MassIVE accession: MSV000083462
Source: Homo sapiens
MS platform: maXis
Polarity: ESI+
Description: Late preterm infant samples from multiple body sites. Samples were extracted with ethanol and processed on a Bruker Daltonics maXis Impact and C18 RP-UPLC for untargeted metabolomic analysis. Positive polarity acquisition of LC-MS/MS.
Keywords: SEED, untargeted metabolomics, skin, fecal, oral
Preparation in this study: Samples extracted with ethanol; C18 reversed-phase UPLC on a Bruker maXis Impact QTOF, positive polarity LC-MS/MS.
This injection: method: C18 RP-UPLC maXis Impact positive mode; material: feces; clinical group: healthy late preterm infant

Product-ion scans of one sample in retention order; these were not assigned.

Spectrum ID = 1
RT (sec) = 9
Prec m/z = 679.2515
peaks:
337.105 56
338.109 11
339.112 3
365.135 100
366.138 23
367.144 4
391.085 3

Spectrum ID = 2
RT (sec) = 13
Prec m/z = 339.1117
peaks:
105.033 22
149.012 5
163.078 14
199.047 6
215.025 5
218.988 6
337.106 100

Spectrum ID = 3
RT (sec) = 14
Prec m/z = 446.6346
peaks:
126.055 19
138.055 79
158.996 17
168.066 31
204.087 26
219.019 25
237.028 18
261.028 28
279.038 100
321.051 18

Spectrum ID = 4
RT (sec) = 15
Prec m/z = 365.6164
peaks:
126.055 14
138.055 100
143.020 13
144.066 19
161.030 21
185.033 14
187.044 16
203.049 25
245.050 36
263.062 31

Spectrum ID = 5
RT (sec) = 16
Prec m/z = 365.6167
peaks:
126.055 25
138.055 100
144.066 28
161.028 26
168.065 19
185.038 23
187.045 22
203.052 76
245.051 39
263.062 33

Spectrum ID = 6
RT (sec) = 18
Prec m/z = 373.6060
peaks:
126.055 23
138.055 90
143.002 23
144.065 23
158.996 26
168.066 27
177.007 28
237.029 24
261.027 31
279.039 100

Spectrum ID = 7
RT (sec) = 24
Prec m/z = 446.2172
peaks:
86.097 64
105.032 3
132.102 100
133.106 5
149.059 11
233.078 6
337.104 4

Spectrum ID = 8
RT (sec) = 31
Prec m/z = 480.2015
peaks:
120.081 100
121.084 9
131.051 4
149.060 13
166.086 96
167.089 11

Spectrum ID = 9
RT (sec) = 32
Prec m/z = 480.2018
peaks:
120.080 100
121.083 10
131.049 5
149.059 8
166.086 85
167.089 12

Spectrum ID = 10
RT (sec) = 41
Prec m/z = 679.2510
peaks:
337.105 52
338.108 12
365.136 100
366.140 24

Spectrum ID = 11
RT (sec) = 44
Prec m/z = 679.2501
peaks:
337.104 53
338.104 14
365.135 100
366.138 22

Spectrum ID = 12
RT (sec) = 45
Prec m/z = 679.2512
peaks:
337.104 48
338.108 8
365.136 100
366.140 22

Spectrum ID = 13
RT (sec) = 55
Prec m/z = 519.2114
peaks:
146.059 10
159.090 3
188.071 100
189.073 12
205.097 21
337.105 15
338.110 5

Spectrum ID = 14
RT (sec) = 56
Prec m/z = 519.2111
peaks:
132.082 3
146.061 12
159.092 4
188.070 100
189.074 13
205.097 26
337.103 13

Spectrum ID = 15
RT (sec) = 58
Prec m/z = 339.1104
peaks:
105.033 38
163.075 28
183.100 6
199.064 6
215.028 6
217.073 11
245.068 6
337.105 100
339.109 5

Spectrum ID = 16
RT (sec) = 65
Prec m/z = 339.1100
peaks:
105.034 31
131.002 5
163.075 38
169.019 8
173.008 5
181.084 16
215.022 7
337.059 6
337.104 100

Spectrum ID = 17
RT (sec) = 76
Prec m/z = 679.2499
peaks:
337.104 49
338.106 10
365.135 100
366.138 22

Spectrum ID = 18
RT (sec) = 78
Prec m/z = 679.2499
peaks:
337.104 49
338.108 12
365.136 100
366.139 20
367.144 3

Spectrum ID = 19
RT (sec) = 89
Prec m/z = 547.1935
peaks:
233.078 15
337.104 100
338.107 22

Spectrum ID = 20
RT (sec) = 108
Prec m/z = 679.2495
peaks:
337.104 56
338.108 9
365.135 100
366.139 27

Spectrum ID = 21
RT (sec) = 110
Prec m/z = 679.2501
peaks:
337.105 51
338.106 10
365.081 3
365.136 100
366.136 19

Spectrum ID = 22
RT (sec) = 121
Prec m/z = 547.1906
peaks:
233.079 11
337.104 100
338.106 23

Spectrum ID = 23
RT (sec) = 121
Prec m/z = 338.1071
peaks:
105.035 22
149.013 28
151.009 22
197.013 24
215.021 33
217.037 20
235.053 45
338.106 100

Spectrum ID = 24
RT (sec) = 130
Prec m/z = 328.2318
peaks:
105.033 43
149.059 100
203.060 6
215.020 5
221.070 13

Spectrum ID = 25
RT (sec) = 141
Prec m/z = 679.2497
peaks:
337.104 59
338.110 10
365.135 100
366.138 23
367.137 3

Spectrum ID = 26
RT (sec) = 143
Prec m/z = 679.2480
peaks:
337.103 49
338.106 8
365.135 100
366.137 20
367.138 4

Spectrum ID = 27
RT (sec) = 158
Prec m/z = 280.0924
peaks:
92.050 35
108.044 59
122.071 8
124.087 100
125.089 9
156.011 50
186.033 12
204.043 65
205.045 6
213.113 21

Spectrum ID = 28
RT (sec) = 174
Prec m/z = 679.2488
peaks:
337.103 61
338.105 12
365.136 100
366.138 24

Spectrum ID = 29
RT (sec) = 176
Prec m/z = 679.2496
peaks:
181.048 3
337.104 56
338.105 11
365.134 100
366.138 23
367.142 4

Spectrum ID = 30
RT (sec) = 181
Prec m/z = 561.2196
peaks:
213.043 9
231.053 41
232.058 4
249.064 78
250.067 7
337.106 7
387.131 100
388.134 16
389.137 3
405.142 6

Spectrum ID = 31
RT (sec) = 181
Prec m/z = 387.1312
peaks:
193.034 4
195.030 5
213.042 31
231.053 100
232.059 7
249.064 85
250.065 7
267.074 4
387.131 6

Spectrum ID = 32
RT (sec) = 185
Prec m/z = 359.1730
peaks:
105.034 14
163.074 16
181.054 5
199.064 24
217.074 75
218.077 6
233.069 5
235.084 100
236.089 9
253.097 4

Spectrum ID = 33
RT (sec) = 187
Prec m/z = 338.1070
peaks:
116.071 37
167.072 32
197.013 22
215.023 31
235.083 24
338.109 100

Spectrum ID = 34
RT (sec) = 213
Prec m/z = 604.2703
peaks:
227.059 6
245.069 27
263.079 66
264.082 7
281.089 5
415.163 100
416.166 21
417.167 4
433.173 5

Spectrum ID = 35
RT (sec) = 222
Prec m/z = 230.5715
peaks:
77.040 7
95.050 10
105.034 100
106.037 10
149.059 47
150.063 10
160.991 11
179.002 23
197.011 44
215.022 71

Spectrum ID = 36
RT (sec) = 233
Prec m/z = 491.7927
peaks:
89.059 73
125.093 30
133.086 100
144.075 38
149.057 37
177.110 55
271.084 48
272.090 30
385.045 57
489.261 86

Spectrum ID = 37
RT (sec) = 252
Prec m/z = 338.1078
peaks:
81.072 29
95.051 22
105.034 20
105.070 26
109.101 26
133.065 22
179.002 21
215.022 27
336.178 29
338.110 100

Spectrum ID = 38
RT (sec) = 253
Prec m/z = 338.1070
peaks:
107.051 42
109.062 20
123.043 17
149.062 17
179.107 18
215.019 23
247.079 28
336.185 61
338.106 100

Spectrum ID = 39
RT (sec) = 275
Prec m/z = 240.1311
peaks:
77.039 3
95.050 5
105.034 100
106.037 10
163.075 27
164.077 5

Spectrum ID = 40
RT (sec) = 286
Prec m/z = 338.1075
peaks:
105.070 29
107.051 31
135.084 56
149.013 34
151.076 26
215.022 40
247.081 28
319.236 27
336.228 33
338.104 100

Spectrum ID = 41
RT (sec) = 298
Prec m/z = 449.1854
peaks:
104.050 23
124.087 54
134.060 37
150.055 57
204.043 100
216.138 43
218.153 25
278.137 82
447.237 21
449.183 72

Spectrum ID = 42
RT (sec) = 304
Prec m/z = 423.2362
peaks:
95.084 5
105.071 8
149.062 12
180.987 6
197.152 7
420.244 11
421.219 21
421.254 27
421.291 14
423.235 100

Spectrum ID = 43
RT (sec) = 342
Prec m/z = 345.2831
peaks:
85.029 100
86.033 4
105.034 20
144.102 14
163.075 19
183.175 8
285.207 12
286.211 3
345.283 11

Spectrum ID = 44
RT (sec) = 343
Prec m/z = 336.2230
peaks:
81.067 15
105.034 29
149.013 18
149.060 48
150.063 33
151.062 16
195.097 21
215.022 16
247.083 19
336.221 100

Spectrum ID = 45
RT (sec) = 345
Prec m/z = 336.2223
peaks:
105.018 28
106.035 27
139.108 25
149.059 60
150.063 51
195.100 30
215.020 39
245.066 28
247.082 28
336.223 100

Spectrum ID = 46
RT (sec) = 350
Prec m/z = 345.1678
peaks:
95.084 11
105.033 100
109.103 19
121.100 10
125.096 9
135.118 8
137.098 9
155.106 8
163.075 95
164.079 12

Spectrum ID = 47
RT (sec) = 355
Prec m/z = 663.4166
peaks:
247.085 20
335.220 12
351.185 20
351.208 24
353.200 23
369.195 100
370.196 18
371.209 47
387.203 22
663.414 16

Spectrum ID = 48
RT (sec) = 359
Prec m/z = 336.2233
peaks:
105.034 100
106.038 29
149.061 99
150.065 59
151.067 50
197.011 48
215.021 65
229.076 35
247.086 65
336.226 57

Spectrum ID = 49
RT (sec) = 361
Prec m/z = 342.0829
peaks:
105.034 100
106.038 8
149.060 70
150.984 22
163.075 12
168.995 9
195.010 11
212.984 19
239.000 23
283.027 24

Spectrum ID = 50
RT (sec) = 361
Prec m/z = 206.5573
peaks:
77.041 10
95.051 27
105.035 100
117.003 7
150.984 11
160.992 14
168.993 14
179.001 48
184.006 7
197.012 95

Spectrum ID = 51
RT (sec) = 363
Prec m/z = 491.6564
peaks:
105.034 41
149.060 64
215.023 12
285.065 9
334.097 100
335.099 12
371.081 13
389.091 10
475.107 29
476.110 9

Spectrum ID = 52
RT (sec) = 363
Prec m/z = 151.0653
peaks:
77.040 24
95.050 35
96.053 4
105.035 100
106.039 15
149.060 16

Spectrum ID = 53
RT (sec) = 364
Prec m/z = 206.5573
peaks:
77.041 11
95.050 29
105.035 100
106.048 5
150.983 12
160.991 22
179.002 47
184.004 6
197.012 64
198.017 5

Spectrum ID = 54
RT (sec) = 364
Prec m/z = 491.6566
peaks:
105.034 43
149.060 64
215.023 13
285.064 9
334.097 100
335.100 12
371.080 12
389.091 9
475.107 29
476.110 9

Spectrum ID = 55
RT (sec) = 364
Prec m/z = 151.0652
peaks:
77.040 24
95.050 36
105.036 100
106.039 15
149.060 15

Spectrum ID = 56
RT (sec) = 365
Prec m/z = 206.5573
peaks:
56.966 6
77.042 23
95.050 22
105.034 100
150.985 9
160.992 15
168.992 7
179.002 29
184.004 5
197.012 54

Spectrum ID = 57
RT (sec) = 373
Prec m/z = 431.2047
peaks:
105.035 3
149.060 4
243.094 2
261.097 3
271.070 3
309.167 10
373.227 5
429.259 3
429.319 3
431.204 100

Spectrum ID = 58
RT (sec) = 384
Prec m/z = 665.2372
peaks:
337.105 88
338.106 18
351.120 100
352.125 27
353.190 4
369.197 4
371.212 5
391.248 5
663.427 10

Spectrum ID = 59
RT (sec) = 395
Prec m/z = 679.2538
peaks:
335.190 9
337.105 100
338.108 20
353.200 10
365.136 62
366.140 12
659.327 7
677.339 6

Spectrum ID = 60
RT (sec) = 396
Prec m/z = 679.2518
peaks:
335.190 11
337.105 100
338.109 19
353.200 11
365.137 59
366.140 14
659.328 6
677.338 6

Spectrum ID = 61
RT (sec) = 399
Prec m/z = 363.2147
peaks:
105.034 100
106.037 26
121.100 9
163.077 68
164.079 26
179.003 8
215.022 19
361.236 26

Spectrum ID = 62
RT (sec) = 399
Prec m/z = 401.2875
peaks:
85.029 44
105.036 14
115.959 7
149.061 9
197.012 9
215.023 9
339.259 8
398.329 18
399.325 17
401.288 100

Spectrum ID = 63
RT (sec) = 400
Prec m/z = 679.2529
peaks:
337.105 95
338.108 21
365.136 100
366.140 20
367.146 4
676.410 4

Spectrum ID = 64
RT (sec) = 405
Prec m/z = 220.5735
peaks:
77.040 8
95.049 12
105.035 100
150.983 23
160.993 16
168.995 12
179.002 40
197.013 85
198.016 8
215.023 100

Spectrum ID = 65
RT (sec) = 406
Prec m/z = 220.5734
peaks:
77.039 6
95.049 15
105.035 100
117.002 4
150.985 29
160.990 13
168.994 14
179.002 23
197.013 61
215.024 90

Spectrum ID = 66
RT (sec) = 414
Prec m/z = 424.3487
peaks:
85.031 100
119.088 8
144.105 23
147.119 9
319.201 22
337.210 86
338.210 20
355.219 27
419.184 15
424.349 89

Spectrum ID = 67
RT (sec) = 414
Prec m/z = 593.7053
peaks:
89.062 71
121.067 39
133.088 100
144.080 42
166.094 32
177.116 67
247.209 44
291.237 29
407.211 49
451.238 46

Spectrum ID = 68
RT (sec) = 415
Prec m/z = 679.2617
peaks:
89.062 3
133.088 4
247.209 3
337.109 41
337.210 3
338.114 8
365.142 100
366.145 23
367.153 3

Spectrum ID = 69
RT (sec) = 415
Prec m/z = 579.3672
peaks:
89.062 57
121.067 40
133.088 100
144.079 38
166.092 27
177.115 59
247.209 48
407.210 42
451.237 38
495.264 33

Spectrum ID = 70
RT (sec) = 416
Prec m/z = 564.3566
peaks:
89.062 29
121.068 21
133.089 57
177.116 32
247.211 25
407.213 21
561.411 100
561.501 98
562.412 50
562.505 44

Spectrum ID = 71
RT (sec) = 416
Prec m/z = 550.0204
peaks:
89.063 58
121.067 61
133.089 100
144.080 25
147.084 29
177.116 49
247.210 50
407.213 51
451.241 47
495.268 35

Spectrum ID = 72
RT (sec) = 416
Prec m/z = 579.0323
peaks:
89.062 42
121.067 47
133.089 100
144.081 44
147.084 36
177.116 44
247.211 57
407.210 35
451.239 47
495.266 40

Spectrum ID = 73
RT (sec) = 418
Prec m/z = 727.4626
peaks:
89.063 6
133.090 11
144.082 4
166.095 4
177.118 6
247.213 8
291.240 6
724.449 7
724.954 6
727.457 100

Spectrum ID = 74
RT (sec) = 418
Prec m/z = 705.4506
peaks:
89.062 6
133.090 12
144.081 4
177.117 6
247.212 8
291.239 5
365.147 5
702.433 7
702.937 6
705.443 100

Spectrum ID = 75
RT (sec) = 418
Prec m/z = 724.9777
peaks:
89.063 61
121.068 23
133.090 100
144.082 30
165.095 22
166.096 20
177.117 54
247.212 62
291.239 51
407.216 22

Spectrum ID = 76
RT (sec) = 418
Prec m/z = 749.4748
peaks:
89.063 7
133.090 14
144.082 5
166.096 6
177.117 7
247.212 7
291.240 6
746.463 7
746.969 7
749.471 100

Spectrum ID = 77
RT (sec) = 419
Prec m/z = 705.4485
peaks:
89.063 6
133.091 11
144.082 5
177.119 6
247.213 8
291.241 5
365.147 6
702.435 9
702.939 7
705.446 100

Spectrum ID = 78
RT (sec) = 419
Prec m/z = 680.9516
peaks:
89.063 40
121.069 25
133.091 77
144.083 26
177.118 45
247.213 56
291.241 40
337.115 52
365.147 100
366.150 24

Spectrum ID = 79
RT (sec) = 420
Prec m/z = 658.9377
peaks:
89.063 57
121.069 39
133.090 100
144.081 30
166.096 33
177.118 54
247.213 70
291.241 53
407.215 32
451.244 33

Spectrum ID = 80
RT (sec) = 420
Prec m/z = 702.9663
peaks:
89.063 56
133.090 100
144.082 37
166.095 23
177.118 60
247.213 68
291.241 49
365.146 34
451.243 31
495.271 21

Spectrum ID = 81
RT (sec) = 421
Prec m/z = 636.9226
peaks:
89.063 51
121.069 44
133.090 100
144.082 41
166.095 27
177.117 42
247.213 76
291.240 51
407.215 24
451.241 29

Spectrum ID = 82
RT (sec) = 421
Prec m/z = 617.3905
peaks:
89.063 4
133.090 7
177.117 4
247.213 5
478.004 5
540.021 12
558.033 5
614.378 12
614.880 8
617.388 100

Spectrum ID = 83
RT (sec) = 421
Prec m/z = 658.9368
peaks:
89.063 72
121.068 34
133.090 100
144.082 35
166.096 30
177.117 46
247.212 59
291.240 45
365.147 72
407.216 30

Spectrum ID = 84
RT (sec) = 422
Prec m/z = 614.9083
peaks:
89.062 39
121.068 40
133.090 74
144.081 25
166.096 26
177.118 45
247.212 55
291.240 35
319.233 100
407.214 25

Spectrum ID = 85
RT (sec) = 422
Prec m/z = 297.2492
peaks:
81.073 29
93.072 15
95.088 37
107.088 12
109.104 23
121.104 9
135.120 13
155.147 25
169.126 100
170.130 11

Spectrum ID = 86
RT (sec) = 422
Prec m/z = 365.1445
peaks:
89.064 5
105.038 6
243.107 11
363.262 9
365.146 100

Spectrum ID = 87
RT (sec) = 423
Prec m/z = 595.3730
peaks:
89.062 6
121.069 3
133.090 8
144.081 4
177.117 4
247.213 6
592.363 10
592.866 7
593.368 4
595.371 100

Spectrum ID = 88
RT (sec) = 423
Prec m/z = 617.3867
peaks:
133.090 8
319.232 64
320.236 11
476.005 9
477.999 15
540.019 38
558.030 13
614.376 10
614.877 8
617.386 100

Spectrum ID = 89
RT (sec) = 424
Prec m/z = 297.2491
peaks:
81.073 39
93.073 15
95.088 44
107.088 12
109.103 25
135.120 19
155.146 24
169.126 100
169.162 15
183.142 31

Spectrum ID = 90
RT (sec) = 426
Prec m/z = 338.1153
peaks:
95.088 32
105.036 44
109.104 45
163.081 30
183.142 23
251.242 27
273.107 23
303.185 28
335.198 30
338.113 100

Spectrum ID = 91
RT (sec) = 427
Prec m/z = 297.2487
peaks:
81.073 33
93.072 43
95.088 53
107.088 38
109.103 31
121.104 29
135.120 41
153.131 100
169.162 30
183.142 99

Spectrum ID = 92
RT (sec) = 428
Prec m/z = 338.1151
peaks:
105.037 22
109.103 37
149.015 29
155.109 31
167.025 32
255.098 27
273.107 49
285.179 23
303.189 62
338.114 100

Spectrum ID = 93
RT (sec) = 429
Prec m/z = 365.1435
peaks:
89.063 5
174.075 6
243.105 7
303.189 6
363.257 62
365.143 100

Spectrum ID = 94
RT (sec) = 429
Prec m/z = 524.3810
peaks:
104.110 23
125.003 6
155.013 4
173.024 4
184.077 100
185.080 5
341.312 35
342.317 8
506.373 5
524.382 25

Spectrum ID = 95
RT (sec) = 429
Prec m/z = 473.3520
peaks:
89.062 4
133.087 2
233.077 2
303.189 2
353.208 2
371.216 3
381.325 3
427.333 5
471.303 2
473.354 100

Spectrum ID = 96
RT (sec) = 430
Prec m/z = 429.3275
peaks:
133.088 1
184.077 2
303.189 2
324.332 5
325.337 1
335.196 1
353.206 2
369.183 3
371.221 3
429.327 100

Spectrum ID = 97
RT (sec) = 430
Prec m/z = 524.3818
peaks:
86.099 6
104.110 26
125.002 6
155.014 6
184.077 100
185.081 7
341.312 35
342.316 9
506.371 5
524.383 20

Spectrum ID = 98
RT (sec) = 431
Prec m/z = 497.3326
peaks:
89.061 5
133.090 7
177.118 3
241.223 7
333.199 2
433.200 3
494.322 18
494.826 14
495.322 9
497.331 100

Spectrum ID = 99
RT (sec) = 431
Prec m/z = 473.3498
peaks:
89.061 7
133.090 11
144.080 3
177.117 4
277.103 3
353.208 3
371.220 3
427.333 3
471.308 4
473.355 100

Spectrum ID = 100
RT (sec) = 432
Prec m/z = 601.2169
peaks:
89.063 1
133.089 2
177.116 2
233.083 24
234.089 2
341.313 5
381.102 28
382.107 6
479.176 5
601.217 100
